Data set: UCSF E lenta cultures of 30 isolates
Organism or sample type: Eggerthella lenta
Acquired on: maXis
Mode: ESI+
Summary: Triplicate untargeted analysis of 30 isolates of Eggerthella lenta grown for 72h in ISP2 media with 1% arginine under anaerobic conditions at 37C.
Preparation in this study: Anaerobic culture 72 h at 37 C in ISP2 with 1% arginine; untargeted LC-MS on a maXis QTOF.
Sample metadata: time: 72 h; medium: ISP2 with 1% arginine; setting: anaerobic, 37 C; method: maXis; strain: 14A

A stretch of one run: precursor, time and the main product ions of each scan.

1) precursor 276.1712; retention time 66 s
84.080: 23%
86.095: 23%
91.055: 35%
120.081: 62%
129.102: 25%
130.063: 16%
175.086: 16%
231.148: 17%
259.143: 92%
276.173: 100%

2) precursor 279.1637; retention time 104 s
84.046: 21%
84.081: 100%
86.098: 79%
110.072: 23%
120.079: 34%
129.102: 69%
178.136: 21%
179.098: 19%
190.057: 18%
236.083: 20%

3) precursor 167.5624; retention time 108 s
84.960: 100%
98.975: 43%
125.985: 19%
127.999: 14%
150.088: 20%
150.108: 17%
152.994: 12%
156.055: 49%
158.997: 29%
165.058: 14%

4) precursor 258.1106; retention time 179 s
86.096: 76%
97.066: 67%
125.060: 59%
178.057: 73%
181.081: 75%
193.158: 69%
197.136: 100%
214.082: 59%
217.093: 62%
221.154: 91%

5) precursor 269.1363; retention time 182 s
86.097: 11%
105.071: 9%
109.099: 8%
123.049: 9%
136.062: 16%
142.077: 9%
222.089: 8%
222.117: 8%
227.060: 11%
269.134: 100%

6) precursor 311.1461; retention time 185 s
84.080: 31%
85.041: 42%
123.042: 44%
160.067: 30%
166.051: 35%
195.082: 29%
268.138: 42%
309.099: 30%
309.134: 29%
311.149: 100%

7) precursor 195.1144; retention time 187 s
123.039: 5%
135.043: 7%
139.078: 9%
151.113: 5%
156.017: 5%
159.036: 7%
173.100: 5%
178.061: 6%
184.089: 5%
195.115: 100%

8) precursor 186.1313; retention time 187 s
84.960: 29%
89.043: 20%
93.036: 17%
120.083: 15%
143.087: 16%
144.991: 16%
145.105: 38%
162.008: 24%
163.118: 100%
167.171: 16%

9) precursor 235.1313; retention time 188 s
98.975: 5%
105.032: 8%
109.102: 5%
129.096: 5%
164.030: 6%
179.070: 7%
195.115: 7%
209.111: 6%
219.052: 5%
235.130: 100%

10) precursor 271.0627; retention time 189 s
131.087: 9%
151.080: 13%
153.014: 14%
169.015: 9%
211.078: 39%
212.080: 10%
213.073: 15%
225.071: 12%
254.070: 8%
271.063: 100%

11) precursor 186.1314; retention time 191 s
84.961: 9%
89.041: 9%
127.096: 14%
143.057: 10%
145.106: 42%
146.113: 10%
163.117: 100%
164.114: 8%
181.125: 21%
186.132: 10%

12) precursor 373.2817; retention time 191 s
84.044: 8%
86.097: 8%
105.067: 7%
116.068: 7%
120.080: 8%
158.092: 8%
159.080: 9%
175.118: 16%
338.203: 8%
373.284: 100%

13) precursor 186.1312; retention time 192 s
75.026: 12%
89.039: 6%
99.063: 7%
127.093: 26%
145.104: 56%
149.136: 7%
163.115: 100%
164.121: 7%
169.123: 9%
186.134: 13%

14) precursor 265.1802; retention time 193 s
118.923: 41%
141.067: 42%
160.038: 44%
195.108: 45%
205.083: 54%
211.089: 51%
219.095: 75%
221.117: 49%
224.027: 47%
265.181: 100%

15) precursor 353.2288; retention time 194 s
167.112: 3%
179.105: 3%
209.080: 5%
255.128: 4%
273.166: 3%
291.157: 3%
327.172: 3%
351.181: 5%
351.213: 16%
353.232: 100%

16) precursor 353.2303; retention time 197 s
101.061: 6%
139.069: 6%
143.001: 6%
163.053: 4%
239.159: 4%
252.103: 5%
258.098: 4%
308.123: 6%
351.219: 27%
353.229: 100%

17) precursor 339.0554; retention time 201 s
95.085: 22%
123.043: 16%
131.048: 18%
145.053: 25%
263.139: 14%
272.104: 14%
337.113: 25%
337.139: 16%
337.233: 19%
339.057: 100%

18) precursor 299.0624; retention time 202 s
113.061: 12%
191.001: 12%
209.016: 8%
225.045: 10%
248.991: 14%
267.000: 20%
281.051: 56%
282.049: 12%
283.035: 14%
299.064: 100%

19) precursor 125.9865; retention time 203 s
79.018: 11%
81.067: 8%
84.959: 100%
84.985: 10%
102.968: 18%
103.018: 10%
109.026: 8%
109.100: 9%
112.991: 9%
119.838: 7%

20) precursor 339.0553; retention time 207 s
121.061: 26%
123.044: 14%
139.016: 16%
209.078: 21%
216.139: 16%
217.156: 16%
249.139: 14%
256.165: 17%
337.119: 27%
339.056: 100%

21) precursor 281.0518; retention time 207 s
114.954: 16%
157.017: 19%
180.996: 21%
185.109: 17%
191.001: 16%
193.086: 24%
195.001: 18%
209.083: 18%
266.998: 100%
281.055: 68%

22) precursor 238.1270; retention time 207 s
145.058: 6%
157.018: 8%
161.039: 7%
162.105: 8%
169.127: 8%
192.142: 8%
194.102: 7%
202.029: 6%
218.054: 6%
238.125: 100%

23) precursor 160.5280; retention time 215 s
75.027: 23%
114.952: 19%
132.965: 40%
133.012: 24%
137.009: 10%
149.022: 38%
149.044: 13%
151.023: 13%
158.025: 100%
159.021: 35%

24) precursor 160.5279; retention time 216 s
75.025: 11%
93.038: 10%
114.950: 40%
133.013: 18%
140.012: 6%
148.994: 12%
149.020: 33%
151.026: 8%
158.026: 100%
159.023: 16%

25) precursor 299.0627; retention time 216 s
178.966: 21%
223.062: 15%
250.970: 50%
266.997: 24%
267.999: 20%
268.991: 35%
285.010: 100%
286.003: 14%
289.047: 13%
299.067: 15%

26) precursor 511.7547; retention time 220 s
124.991: 14%
201.009: 10%
261.026: 11%
280.065: 13%
481.085: 23%
491.240: 18%
491.746: 9%
500.248: 100%
500.746: 46%
501.251: 13%

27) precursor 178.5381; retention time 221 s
83.928: 11%
114.952: 13%
119.062: 11%
123.086: 21%
130.025: 12%
132.004: 11%
148.993: 14%
155.986: 12%
158.024: 100%
167.029: 44%

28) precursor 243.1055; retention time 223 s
121.066: 4%
149.099: 7%
155.016: 7%
187.040: 8%
209.037: 4%
211.080: 100%
212.082: 19%
224.071: 3%
226.043: 5%
243.106: 58%

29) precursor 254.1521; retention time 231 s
124.119: 14%
137.059: 17%
137.099: 15%
147.119: 13%
150.059: 13%
155.068: 12%
155.102: 12%
181.083: 19%
195.068: 17%
254.150: 100%

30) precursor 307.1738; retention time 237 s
143.052: 36%
187.110: 11%
189.130: 34%
201.129: 14%
207.102: 10%
251.112: 24%
259.208: 12%
266.156: 9%
305.177: 17%
307.173: 100%

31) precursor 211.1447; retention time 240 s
85.066: 9%
115.093: 16%
123.078: 11%
125.985: 13%
126.048: 12%
138.097: 10%
181.043: 9%
193.123: 11%
193.160: 12%
211.142: 100%

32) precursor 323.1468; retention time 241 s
81.072: 11%
130.985: 7%
145.016: 6%
263.054: 13%
281.007: 6%
285.012: 10%
299.059: 7%
315.040: 10%
321.190: 7%
323.150: 100%

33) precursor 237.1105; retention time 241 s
97.100: 40%
105.036: 32%
131.083: 28%
136.045: 22%
153.023: 26%
157.067: 26%
193.080: 23%
216.022: 26%
216.937: 23%
237.113: 100%

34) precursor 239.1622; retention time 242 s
97.021: 10%
99.080: 11%
143.065: 8%
158.026: 14%
171.028: 7%
207.043: 8%
209.013: 16%
223.019: 8%
225.041: 10%
239.160: 100%

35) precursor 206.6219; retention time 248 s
84.962: 68%
118.030: 51%
121.100: 49%
125.989: 100%
132.995: 50%
144.999: 47%
146.936: 49%
179.999: 47%
181.134: 47%
196.994: 57%

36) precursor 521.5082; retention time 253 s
173.057: 18%
196.201: 18%
201.090: 20%
287.039: 17%
390.222: 17%
421.977: 18%
452.495: 16%
498.492: 100%
508.042: 20%
516.490: 19%

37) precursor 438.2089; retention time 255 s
397.181: 100%
398.186: 22%
399.180: 7%
412.684: 5%
415.192: 11%
421.690: 6%
422.191: 4%

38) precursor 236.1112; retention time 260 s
147.070: 11%
163.059: 9%
179.042: 20%
180.045: 12%
188.108: 13%
215.020: 11%
220.079: 8%
224.031: 15%
225.025: 19%
236.111: 100%

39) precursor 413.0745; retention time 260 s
82.071: 7%
112.078: 6%
113.060: 10%
136.083: 6%
191.069: 9%
237.143: 7%
242.990: 6%
273.160: 7%
337.154: 7%
413.073: 100%

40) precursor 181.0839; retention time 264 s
95.987: 16%
129.980: 14%
132.969: 15%
138.098: 15%
140.951: 15%
141.001: 16%
141.957: 25%
158.023: 15%
167.027: 14%
181.083: 100%

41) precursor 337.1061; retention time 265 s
123.043: 27%
123.079: 23%
125.026: 19%
125.060: 26%
175.033: 24%
185.133: 28%
200.052: 17%
273.003: 19%
335.213: 39%
337.108: 100%

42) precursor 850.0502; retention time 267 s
95.084: 12%
227.926: 13%
228.906: 19%
247.939: 11%
543.961: 11%
563.968: 21%
675.979: 19%
808.006: 100%
808.996: 10%
850.039: 15%

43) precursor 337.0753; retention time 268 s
186.030: 3%
187.029: 3%
191.000: 2%
196.035: 3%
207.034: 4%
223.064: 4%
225.043: 5%
281.050: 3%
299.062: 9%
337.076: 100%

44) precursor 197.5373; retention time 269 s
75.026: 44%
114.953: 25%
130.984: 15%
133.013: 13%
148.993: 14%
177.024: 18%
186.030: 98%
187.026: 19%
195.035: 100%
196.030: 23%

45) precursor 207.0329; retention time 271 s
118.997: 8%
133.015: 7%
151.025: 11%
162.969: 9%
164.986: 9%
178.964: 8%
189.020: 5%
191.001: 67%
192.001: 19%
207.034: 100%

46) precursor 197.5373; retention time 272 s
75.026: 14%
114.952: 9%
130.984: 4%
133.014: 4%
177.025: 9%
178.021: 3%
186.029: 100%
187.027: 17%
195.034: 88%
196.033: 17%

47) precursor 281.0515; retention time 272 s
179.000: 23%
191.001: 42%
205.017: 25%
207.032: 18%
209.011: 26%
225.042: 21%
248.988: 44%
265.022: 47%
266.999: 90%
281.053: 100%

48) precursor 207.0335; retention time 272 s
133.012: 18%
151.022: 7%
164.981: 8%
169.035: 6%
178.964: 19%
186.030: 8%
191.002: 96%
192.004: 30%
196.976: 9%
207.032: 100%

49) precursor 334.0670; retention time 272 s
186.029: 30%
195.036: 17%
206.983: 20%
207.033: 94%
209.015: 17%
223.064: 77%
224.064: 19%
225.044: 100%
226.047: 25%
299.062: 27%

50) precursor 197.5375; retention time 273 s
75.026: 11%
91.055: 4%
130.983: 4%
133.013: 6%
177.023: 11%
186.029: 100%
187.029: 12%
188.972: 6%
195.034: 93%
196.034: 27%

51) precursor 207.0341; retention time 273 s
75.024: 8%
118.997: 9%
133.013: 7%
151.027: 7%
162.967: 7%
178.965: 7%
191.002: 57%
192.002: 13%
196.978: 10%
207.034: 100%

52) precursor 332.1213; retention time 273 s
188.974: 9%
191.002: 18%
207.033: 39%
208.030: 8%
223.065: 100%
224.063: 25%
225.044: 40%
264.967: 8%
281.051: 12%
299.064: 28%

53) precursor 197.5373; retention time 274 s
75.025: 14%
93.036: 6%
114.952: 10%
133.012: 7%
177.025: 9%
186.029: 98%
187.030: 11%
188.975: 9%
195.034: 100%
196.034: 21%

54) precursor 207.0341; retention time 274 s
75.025: 9%
133.015: 13%
151.026: 10%
160.956: 14%
191.003: 78%
192.001: 15%
192.999: 9%
194.016: 9%
195.038: 14%
207.033: 100%

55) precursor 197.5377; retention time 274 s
75.026: 12%
130.983: 7%
133.013: 5%
148.996: 5%
151.026: 5%
177.026: 9%
186.029: 90%
187.032: 13%
195.035: 100%
196.028: 15%

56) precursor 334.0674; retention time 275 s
191.003: 25%
195.032: 31%
205.004: 23%
207.033: 55%
223.065: 100%
224.064: 28%
225.045: 76%
281.051: 23%
299.061: 37%
300.064: 24%

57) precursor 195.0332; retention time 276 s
107.051: 17%
130.983: 14%
132.964: 12%
135.043: 13%
148.994: 10%
170.946: 9%
177.008: 9%
186.028: 100%
188.970: 23%
195.033: 55%

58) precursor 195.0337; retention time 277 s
75.026: 34%
107.049: 35%
119.080: 20%
123.042: 29%
130.985: 22%
135.043: 60%
169.135: 20%
182.138: 22%
186.032: 100%
195.033: 98%

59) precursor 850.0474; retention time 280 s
230.928: 8%
245.942: 10%
246.921: 11%
366.873: 8%
411.943: 7%
460.999: 10%
543.949: 7%
808.001: 100%
808.995: 17%
850.055: 15%

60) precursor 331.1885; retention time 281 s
186.030: 19%
207.032: 57%
208.033: 28%
223.066: 64%
224.072: 19%
225.048: 29%
249.191: 21%
260.129: 32%
276.157: 60%
331.190: 100%

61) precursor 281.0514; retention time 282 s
133.068: 31%
190.999: 20%
192.985: 18%
207.035: 38%
248.987: 54%
249.994: 21%
265.019: 47%
267.001: 47%
279.119: 19%
281.049: 100%

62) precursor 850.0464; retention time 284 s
136.922: 14%
151.989: 9%
175.991: 11%
212.915: 9%
227.927: 11%
230.928: 13%
543.957: 9%
808.001: 100%
809.008: 16%
850.044: 13%

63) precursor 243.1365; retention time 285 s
108.078: 20%
109.072: 20%
115.073: 21%
138.057: 23%
139.007: 19%
140.944: 20%
207.125: 19%
225.110: 22%
226.042: 20%
243.139: 100%

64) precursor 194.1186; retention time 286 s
85.939: 14%
108.092: 15%
113.959: 16%
148.111: 15%
149.133: 13%
164.058: 16%
173.066: 16%
177.161: 15%
184.148: 21%
194.120: 100%

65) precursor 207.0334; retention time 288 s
114.955: 18%
115.008: 22%
152.051: 20%
164.988: 31%
189.080: 31%
191.000: 100%
191.998: 17%
192.995: 16%
195.038: 23%
207.032: 82%

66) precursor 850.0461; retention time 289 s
123.043: 7%
168.944: 7%
199.034: 6%
245.937: 6%
248.917: 12%
299.929: 8%
563.958: 8%
808.001: 100%
809.002: 16%
850.053: 12%

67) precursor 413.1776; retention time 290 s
115.074: 11%
119.087: 13%
121.066: 12%
199.076: 13%
297.073: 10%
301.140: 13%
314.212: 11%
389.133: 10%
411.275: 10%
413.179: 100%

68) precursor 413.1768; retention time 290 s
81.069: 10%
97.064: 10%
179.060: 13%
192.109: 10%
205.000: 11%
205.112: 9%
229.096: 14%
363.265: 9%
371.079: 10%
413.176: 100%

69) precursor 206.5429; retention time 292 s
84.957: 62%
123.079: 46%
157.022: 73%
188.071: 77%
191.000: 75%
194.017: 83%
195.039: 58%
196.027: 60%
196.974: 55%
204.042: 100%

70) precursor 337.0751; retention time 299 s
129.101: 18%
139.008: 14%
153.129: 15%
179.068: 11%
204.090: 11%
209.080: 12%
327.704: 12%
335.162: 14%
335.221: 14%
337.074: 100%

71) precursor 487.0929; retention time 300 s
99.045: 13%
126.024: 10%
183.080: 13%
195.096: 11%
268.125: 14%
327.066: 14%
335.107: 10%
472.841: 11%
485.112: 19%
487.092: 100%

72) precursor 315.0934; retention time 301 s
191.001: 24%
192.003: 8%
207.032: 72%
209.012: 13%
223.065: 100%
224.065: 26%
225.043: 80%
226.040: 12%
281.052: 16%
299.064: 26%

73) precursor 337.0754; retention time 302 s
80.024: 8%
112.083: 10%
123.046: 8%
179.075: 15%
179.104: 9%
192.075: 9%
203.013: 8%
335.181: 8%
335.220: 20%
337.075: 100%

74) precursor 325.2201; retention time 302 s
125.046: 7%
139.017: 10%
165.089: 6%
181.067: 9%
191.094: 6%
195.081: 9%
294.039: 9%
323.152: 9%
323.176: 9%
325.219: 100%

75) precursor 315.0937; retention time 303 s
191.001: 41%
207.032: 69%
209.011: 29%
223.064: 100%
224.064: 22%
225.044: 97%
226.046: 12%
227.020: 13%
281.053: 11%
299.063: 22%

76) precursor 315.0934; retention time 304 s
191.000: 48%
207.032: 68%
208.032: 11%
209.013: 20%
223.063: 100%
224.068: 20%
225.044: 98%
226.045: 18%
281.052: 17%
299.061: 27%

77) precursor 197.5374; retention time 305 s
75.027: 45%
83.085: 45%
114.034: 46%
131.092: 47%
133.963: 48%
136.045: 46%
143.038: 46%
173.138: 49%
186.032: 100%
195.033: 100%

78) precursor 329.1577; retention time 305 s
81.069: 16%
121.069: 15%
123.079: 15%
170.087: 17%
191.001: 24%
209.097: 100%
210.104: 39%
313.165: 16%
327.156: 16%
329.158: 36%

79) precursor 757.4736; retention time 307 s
95.048: 8%
147.003: 8%
165.016: 8%
207.028: 9%
271.149: 8%
289.145: 11%
366.199: 8%
467.733: 8%
685.376: 9%
757.474: 100%

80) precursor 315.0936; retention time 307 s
191.001: 15%
207.032: 32%
209.011: 12%
223.065: 100%
224.066: 11%
225.044: 51%
226.043: 11%
281.051: 12%
299.064: 25%
300.063: 6%

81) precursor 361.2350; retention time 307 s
121.111: 5%
122.087: 5%
132.995: 5%
163.082: 7%
195.994: 5%
200.038: 5%
201.029: 5%
270.095: 5%
326.980: 5%
361.237: 100%

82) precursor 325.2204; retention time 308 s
139.020: 13%
153.039: 6%
157.103: 7%
195.092: 12%
207.098: 8%
213.094: 13%
265.134: 7%
296.172: 7%
323.187: 13%
325.219: 100%

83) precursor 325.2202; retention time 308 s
107.080: 7%
109.106: 9%
133.103: 12%
153.040: 9%
165.057: 7%
169.057: 9%
212.085: 9%
250.846: 7%
285.179: 7%
325.221: 100%

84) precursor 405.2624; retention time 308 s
97.065: 6%
111.045: 7%
124.997: 7%
174.989: 6%
195.055: 7%
211.093: 10%
297.099: 10%
341.251: 7%
403.187: 7%
405.260: 100%

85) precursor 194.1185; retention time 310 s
85.066: 20%
85.942: 12%
122.078: 14%
135.047: 27%
151.069: 18%
157.014: 23%
163.071: 16%
165.108: 15%
177.113: 20%
194.120: 100%

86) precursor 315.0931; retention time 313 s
191.001: 55%
207.032: 94%
209.014: 29%
223.063: 100%
224.066: 25%
225.044: 90%
226.047: 24%
267.001: 14%
299.062: 44%
300.070: 21%

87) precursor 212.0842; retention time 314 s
86.094: 100%
105.033: 96%
110.954: 29%
111.078: 40%
150.932: 35%
151.055: 33%
154.077: 35%
171.030: 34%
179.060: 37%
189.065: 32%

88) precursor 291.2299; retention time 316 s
86.096: 8%
98.975: 11%
123.011: 8%
175.033: 10%
177.095: 10%
193.160: 7%
207.988: 8%
233.116: 8%
276.164: 9%
291.229: 100%

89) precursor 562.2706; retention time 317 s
85.101: 4%
244.083: 3%
283.264: 100%
284.268: 15%
482.315: 27%
483.320: 17%
484.326: 4%
562.275: 10%

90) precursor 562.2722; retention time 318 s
81.069: 3%
181.082: 3%
244.079: 3%
283.264: 100%
284.271: 11%
285.268: 3%
482.312: 23%
483.323: 11%
562.277: 8%

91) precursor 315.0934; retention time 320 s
91.055: 42%
191.000: 16%
207.033: 100%
209.012: 46%
223.065: 92%
224.063: 17%
225.043: 63%
226.044: 15%
227.024: 16%
281.053: 14%

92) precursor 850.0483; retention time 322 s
123.047: 13%
139.002: 14%
245.936: 14%
299.921: 12%
327.989: 11%
360.927: 15%
563.965: 14%
675.975: 18%
807.996: 100%
809.000: 18%

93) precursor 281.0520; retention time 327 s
111.083: 18%
191.001: 40%
203.002: 19%
207.029: 19%
223.030: 24%
248.988: 69%
265.021: 52%
266.022: 17%
267.000: 100%
281.053: 73%

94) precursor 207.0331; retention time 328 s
84.958: 49%
119.073: 24%
153.004: 20%
161.104: 21%
180.961: 20%
180.979: 23%
190.106: 21%
191.001: 60%
191.999: 61%
207.034: 100%

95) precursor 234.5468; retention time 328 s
75.026: 10%
133.015: 7%
149.044: 5%
188.970: 5%
190.999: 6%
203.131: 4%
223.039: 100%
224.036: 25%
225.029: 5%
232.043: 19%

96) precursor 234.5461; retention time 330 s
75.026: 70%
130.991: 15%
133.015: 17%
149.046: 30%
214.039: 21%
217.920: 19%
223.040: 100%
224.038: 57%
225.013: 24%
232.049: 39%

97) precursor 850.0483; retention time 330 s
164.958: 9%
227.930: 17%
228.910: 10%
245.935: 10%
246.916: 9%
655.984: 10%
675.977: 8%
677.003: 9%
808.000: 100%
809.005: 41%

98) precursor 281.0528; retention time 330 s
149.090: 18%
153.094: 24%
171.030: 17%
179.006: 17%
248.988: 100%
265.021: 34%
266.866: 21%
266.999: 40%
271.092: 19%
281.053: 43%

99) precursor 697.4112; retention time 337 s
123.037: 4%
199.093: 4%
331.143: 3%
345.257: 3%
367.186: 3%
420.202: 5%
429.160: 3%
694.496: 3%
695.297: 5%
697.412: 100%

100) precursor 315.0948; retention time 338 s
191.002: 26%
207.034: 36%
208.029: 12%
209.013: 15%
223.064: 44%
224.066: 17%
225.043: 100%
226.044: 19%
227.037: 14%
299.062: 15%

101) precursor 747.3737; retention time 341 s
139.021: 5%
195.083: 7%
211.079: 5%
253.125: 3%
293.156: 4%
339.141: 4%
536.289: 4%
568.289: 6%
584.246: 3%
747.374: 100%

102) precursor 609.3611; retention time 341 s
95.052: 4%
95.085: 3%
137.057: 8%
155.036: 6%
183.068: 3%
198.877: 4%
283.074: 3%
307.144: 4%
461.137: 3%
609.360: 100%

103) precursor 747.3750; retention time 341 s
195.084: 4%
211.077: 5%
253.122: 3%
489.277: 2%
503.259: 3%
518.284: 3%
537.297: 3%
568.296: 2%
691.306: 2%
747.375: 100%

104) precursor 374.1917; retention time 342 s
121.069: 4%
149.097: 5%
295.170: 5%
328.145: 4%
342.160: 4%
344.162: 5%
349.675: 7%
356.074: 6%
357.074: 6%
374.193: 100%

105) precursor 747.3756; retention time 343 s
123.039: 9%
193.064: 6%
195.084: 16%
211.077: 6%
296.093: 10%
341.159: 6%
391.145: 6%
568.284: 7%
656.290: 8%
747.381: 100%

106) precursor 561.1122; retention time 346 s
80.950: 16%
112.078: 11%
139.007: 14%
157.053: 11%
178.092: 12%
213.040: 14%
223.072: 23%
255.121: 11%
312.307: 11%
561.112: 100%

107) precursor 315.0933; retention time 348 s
191.003: 24%
207.033: 31%
209.010: 24%
223.065: 100%
224.065: 17%
225.042: 72%
248.987: 18%
265.020: 19%
299.064: 30%
313.165: 22%

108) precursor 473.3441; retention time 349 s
86.103: 11%
93.071: 10%
111.045: 11%
123.043: 18%
137.047: 13%
197.076: 15%
283.111: 11%
471.217: 11%
471.303: 14%
473.342: 100%

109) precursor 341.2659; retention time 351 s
83.087: 20%
120.083: 21%
123.081: 23%
127.075: 16%
139.001: 17%
150.070: 17%
151.106: 17%
183.061: 29%
339.087: 18%
341.267: 100%

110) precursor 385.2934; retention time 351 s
123.040: 17%
149.049: 17%
191.003: 47%
207.032: 63%
209.011: 30%
223.064: 100%
225.042: 49%
281.050: 19%
299.065: 35%
385.291: 30%

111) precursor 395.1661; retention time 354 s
141.052: 11%
153.028: 12%
193.002: 14%
208.031: 11%
253.975: 13%
335.265: 12%
393.168: 20%
393.208: 20%
393.293: 20%
395.167: 100%

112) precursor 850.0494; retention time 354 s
137.057: 14%
228.907: 15%
245.938: 23%
247.931: 16%
250.916: 12%
297.931: 13%
675.983: 19%
808.003: 100%
809.004: 21%
850.056: 13%

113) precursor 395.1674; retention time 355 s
109.069: 15%
123.040: 21%
165.062: 18%
193.086: 17%
229.042: 15%
279.149: 23%
282.981: 17%
290.008: 14%
332.992: 14%
395.169: 100%

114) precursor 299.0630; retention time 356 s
178.965: 16%
222.938: 24%
225.046: 17%
250.968: 44%
267.000: 45%
268.979: 60%
285.009: 100%
286.006: 25%
287.003: 14%
299.063: 64%

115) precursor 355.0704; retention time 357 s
77.005: 32%
95.083: 19%
113.060: 18%
128.080: 20%
131.069: 21%
139.077: 20%
266.997: 21%
285.007: 68%
287.015: 31%
355.071: 100%

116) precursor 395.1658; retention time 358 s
75.044: 5%
109.102: 4%
151.145: 6%
181.081: 6%
191.084: 5%
270.999: 4%
285.052: 5%
303.059: 5%
311.147: 5%
395.168: 100%

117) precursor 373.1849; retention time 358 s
98.060: 14%
119.085: 11%
135.081: 10%
139.018: 13%
153.039: 11%
195.085: 60%
285.016: 18%
287.002: 12%
355.069: 16%
373.186: 100%

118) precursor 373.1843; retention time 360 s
109.100: 14%
139.022: 15%
159.084: 12%
161.093: 16%
195.087: 44%
196.092: 13%
197.078: 15%
285.013: 18%
356.069: 23%
373.185: 100%
